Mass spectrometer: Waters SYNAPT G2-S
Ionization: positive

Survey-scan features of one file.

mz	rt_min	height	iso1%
1107.256	6.02	3.2e4	-
1099.386	6.02	2.5e4	-
1111.966	6.02	2.3e4	-
1171.834	6.02	1.5e4	-
1168.265	6.02	1.4e4	-
1176.895	6.02	1.2e4	-
1050.808	6.03	6.3e4	-
1181.586	6.03	5.8e4	-
1181.648	6.03	4.6e4	-
1112.510	6.03	3.8e4	-
1181.714	6.03	3.7e4	-
1112.437	6.03	3.3e4	-
1182.149	6.03	3.0e4	-
1109.543	6.03	2.6e4	-
1111.189	6.03	2.0e4	-
1192.035	6.03	1.7e4	-
1109.259	6.03	1.6e4	-
1181.517	6.05	5.6e4	-
1181.893	6.05	3.8e4	-
1112.610	6.05	2.7e4	-
1170.812	6.05	2.7e4	-
1112.733	6.05	1.9e4	-
1190.839	6.07	2.7e4	-
1050.354	6.08	3.1e4	181
1111.252	6.08	3.0e4	-
1040.684	6.08	1.4e4	-
1181.772	6.10	7.9e4	-
1040.412	6.10	6.1e4	-
1166.583	6.10	3.7e4	-
1050.637	6.10	3.6e4	-
1040.462	6.10	3.2e4	-
1179.308	6.10	2.7e4	-
1100.789	6.10	1.6e4	-
1040.795	6.10	9.9e3	-
1170.586	6.12	2.7e4	-
1050.465	6.14	1.0e4	-
985.536	6.15	7.4e3	-
1100.593	6.17	4.0e4	-
1169.192	6.17	3.3e4	-
1101.782	6.17	2.8e4	-
1050.582	6.17	2.4e4	-
1100.664	6.17	1.8e4	-
1039.286	6.17	1.7e4	-
1166.513	6.17	1.5e4	-
1040.067	6.17	1.3e4	130
1170.328	6.17	1.2e4	-
1169.454	6.17	1.1e4	-
1050.855	6.17	9.0e3	-
982.332	6.19	3.2e4	-
1036.853	6.19	2.1e4	-
982.274	6.19	1.3e4	-
1100.966	6.23	3.3e4	-
1101.256	6.23	2.6e4	-
1100.416	6.23	2.6e4	-
1101.950	6.23	2.1e4	-
1100.721	6.23	1.9e4	83
1039.626	6.23	1.6e4	-
1097.898	6.23	1.0e4	-
1169.010	6.25	1.4e4	-
1169.330	6.25	1.3e4	-
1169.455	6.25	1.2e4	138
1170.889	6.25	9.6e3	-
1166.143	6.25	7.4e3	145
218.154	6.27	2.5e4	-
936.559	6.27	1.1e4	-
1181.709	6.30	2.1e4	-
1166.761	6.30	1.5e4	-
1182.149	6.30	9.8e3	-
1166.200	6.30	8.4e3	142
1039.402	6.32	2.3e4	-
1040.178	6.32	1.4e4	-
1040.627	6.32	1.0e4	-
1039.344	6.32	8.9e3	-
1101.605	6.35	3.6e4	-
1101.892	6.35	2.9e4	-
1170.207	6.35	2.2e4	-
985.582	6.35	2.0e4	-
1097.658	6.35	1.9e4	-
982.382	6.35	1.8e4	-
1112.324	6.35	1.6e4	-
1100.827	6.35	1.6e4	87
1097.841	6.35	1.3e4	-
1100.065	6.35	1.1e4	89
985.693	6.35	1.1e4	-
1097.738	6.35	7.9e3	-
1100.367	6.35	7.8e3	-
1112.263	6.35	7.5e3	-
1169.583	6.39	2.8e4	72
1181.780	6.39	2.7e4	-
1170.635	6.39	1.8e4	-
1170.520	6.39	1.5e4	-
1170.092	6.39	1.2e4	-
1169.017	6.39	8.3e3	-
1170.390	6.42	1.4e4	-
1169.773	6.42	1.0e4	157
1166.022	6.42	1.0e4	125
1181.641	6.44	8.9e3	-
1169.137	6.52	1.6e4	77
1169.941	6.52	1.2e4	-
1166.327	6.52	9.4e3	-
1170.829	6.52	8.1e3	-
1181.459	6.52	7.7e3	-
1166.580	6.52	7.3e3	-
1039.567	6.54	3.0e4	-
1036.519	6.54	1.6e4	-
1100.725	6.54	1.4e4	-
1100.660	6.54	1.4e4	-
1039.512	6.54	1.2e4	46
1040.239	6.54	1.1e4	-
1040.183	6.54	1.1e4	-
1039.405	6.54	9.8e3	-
1037.118	6.54	9.0e3	-
1036.960	6.54	7.8e3	-
1036.898	6.54	7.0e3	-
1039.629	6.54	6.8e3	-
1097.667	6.59	3.0e4	-
1097.905	6.59	2.0e4	-
1101.602	6.59	1.2e4	-
1101.542	6.59	1.1e4	-
1098.012	6.59	1.0e4	-
1169.065	6.66	1.6e4	-
1169.637	6.66	1.2e4	11
985.795	6.66	9.0e3	-
1170.393	6.66	7.4e3	-
1170.450	6.66	7.1e3	-
1101.490	6.67	1.4e4	-
1097.560	6.67	1.2e4	-
553.293	6.69	8.4e3	-
1101.308	6.69	7.8e3	-
1101.560	6.69	6.9e3	-
1037.079	6.72	1.5e4	-
240.232	6.98	1.3e4	-
1169.202	6.98	9.6e3	-
1169.398	6.98	8.7e3	-
376.259	7.19	8.8e3	-
230.248	7.24	2.1e4	14
346.168	7.31	1.1e4	20
453.167	7.39	1.6e4	-
268.263	7.51	6.9e3	-
337.104	7.56	1.3e4	-
354.285	7.63	1.7e4	20
175.133	7.63	8.2e3	-
103.075	7.63	7.6e3	-
304.300	7.71	3.2e4	19
258.279	7.73	1.6e4	16
332.331	7.93	3.9e4	-
520.338	7.95	5.2e4	-
332.331	8.02	7.7e4	21
365.136	8.11	1.1e4	20
332.331	8.13	3.2e5	20
402.358	8.13	2.0e4	26
421.232	8.16	4.4e4	-
299.162	8.16	1.0e4	-
496.339	8.18	7.3e4	23
489.209	8.18	1.2e4	22
644.457	8.18	1.1e4	33
505.182	8.18	1.0e4	-
688.483	8.18	8.3e3	34
473.308	8.18	7.3e3	19
395.207	8.18	6.8e3	-
284.331	8.20	4.3e4	19
335.125	8.20	1.6e4	-
351.099	8.20	1.2e4	-
600.431	8.22	1.1e4	38
517.334	8.22	8.8e3	25
556.405	8.22	8.5e3	30
301.141	8.27	7.2e3	-
326.378	8.28	3.5e4	22
522.355	8.30	9.0e3	-
482.360	8.34	1.8e4	2
360.362	8.38	2.7e4	24
582.375	8.43	9.7e3	-
227.201	8.45	6.9e3	15
360.363	8.48	1.1e5	23
430.389	8.54	1.3e4	29
312.363	8.59	7.8e3	24
600.467	8.74	7.6e3	38
512.415	8.75	1.2e4	26
556.441	8.75	1.1e4	32
468.389	8.77	1.3e4	26
297.240	8.77	8.0e3	17
407.336	8.77	7.7e3	21
363.310	8.79	9.6e3	24
388.394	8.82	8.0e3	27
269.100	8.86	1.1e4	20
526.430	9.04	7.4e3	25
377.326	9.06	8.8e3	19
421.352	9.06	7.2e3	30
726.535	9.29	8.0e3	49
682.509	9.31	8.7e3	36
368.425	9.31	7.1e3	27
391.341	9.32	9.2e3	23
638.482	9.32	6.8e3	38
645.464	9.63	6.9e3	59
601.437	9.64	7.2e3	28
579.425	9.66	8.0e3	64
557.411	9.68	9.6e3	22
550.627	9.86	6.2e4	36
413.266	9.95	2.9e4	24
429.239	9.95	2.6e4	-
393.297	9.98	1.2e4	20
659.480	10.31	8.8e3	70
637.467	10.33	8.4e3	78
615.454	10.35	8.5e3	74
593.441	10.36	8.8e3	73
571.427	10.40	7.4e3	66
549.414	10.42	8.2e3	54
441.297	10.51	8.9e3	28
457.271	10.51	7.5e3	-
826.624	10.65	9.1e3	42
509.323	10.69	3.5e4	25
493.349	10.69	1.9e4	27
327.253	10.69	1.2e4	19
488.394	10.69	7.5e3	30
782.598	10.72	9.1e3	45
738.571	10.78	8.2e3	36
663.452	11.32	1.3e4	46
685.434	11.32	1.0e4	44
701.408	11.32	9.9e3	45
537.354	11.61	7.0e4	27
521.380	11.61	3.5e4	25
516.425	11.61	1.9e4	32
355.284	11.61	1.2e4	26
327.253	11.61	7.3e3	21
522.597	12.18	1.3e4	40
355.284	12.95	8.2e3	21
565.385	12.97	4.1e4	29
549.412	12.97	2.1e4	30
544.456	12.97	1.3e4	33
792.589	13.03	7.0e3	53
214.918	13.10	3.2e4	-
139.988	13.10	1.3e4	-
100.957	13.10	6.9e3	-
982.596	13.15	5.2e4	-
984.916	13.15	3.8e4	-
985.591	13.15	3.4e4	-
984.853	13.15	3.1e4	-
985.648	13.15	2.2e4	-
985.529	13.15	2.0e4	-
982.390	13.15	1.1e4	-
1101.487	13.15	1.1e4	-
1097.778	13.15	1.0e4	-
982.004	13.15	1.0e4	-
986.062	13.15	9.4e3	-
1039.458	13.15	9.3e3	84
1040.403	13.15	9.0e3	87
1097.605	13.15	8.2e3	-
1040.347	13.15	8.2e3	147
1036.962	13.15	8.2e3	-
1101.369	13.15	8.1e3	-
1100.721	13.15	8.1e3	67
1097.840	13.15	8.0e3	-
1036.792	13.15	7.9e3	-
1170.204	13.15	7.7e3	291
1166.328	13.15	7.3e3	-
1101.780	13.15	6.9e3	-
1166.276	13.17	4.4e4	-
1040.292	13.17	2.8e4	-
1181.581	13.17	2.7e4	-
1170.140	13.17	2.6e4	-
1166.080	13.17	2.3e4	-
1169.407	13.17	2.2e4	-
1170.762	13.17	2.1e4	-
1166.200	13.17	2.0e4	-
1039.727	13.17	1.9e4	-
1050.632	13.17	1.6e4	-
1036.681	13.17	1.6e4	-
1166.388	13.17	1.5e4	-
1039.509	13.17	1.5e4	52
1166.451	13.17	1.4e4	-
1037.011	13.17	1.2e4	-
1040.567	13.17	1.2e4	-
1169.330	13.17	1.1e4	66
1039.287	13.17	1.0e4	-
1166.021	13.17	1.0e4	-
1097.721	13.17	9.8e3	-
1101.431	13.17	9.6e3	-
1100.544	13.17	9.3e3	101
1097.663	13.17	9.3e3	-
1039.232	13.17	9.0e3	275
1101.604	13.17	8.6e3	-
1050.517	13.17	8.1e3	-
1100.662	13.17	7.7e3	105
1181.520	13.17	7.5e3	-
1173.646	13.17	7.0e3	-
1112.255	13.17	6.7e3	-
1036.737	13.20	9.0e3	195
1170.267	13.20	8.6e3	-
1169.385	13.20	7.3e3	127
982.241	13.22	1.6e4	-
984.485	13.22	9.3e3	-
985.858	13.22	9.0e3	-
1036.841	13.23	3.0e4	-
1040.232	13.23	1.5e4	117
1040.068	13.23	1.2e4	-
113.964	13.27	1.6e4	-
246.862	13.27	7.4e3	-
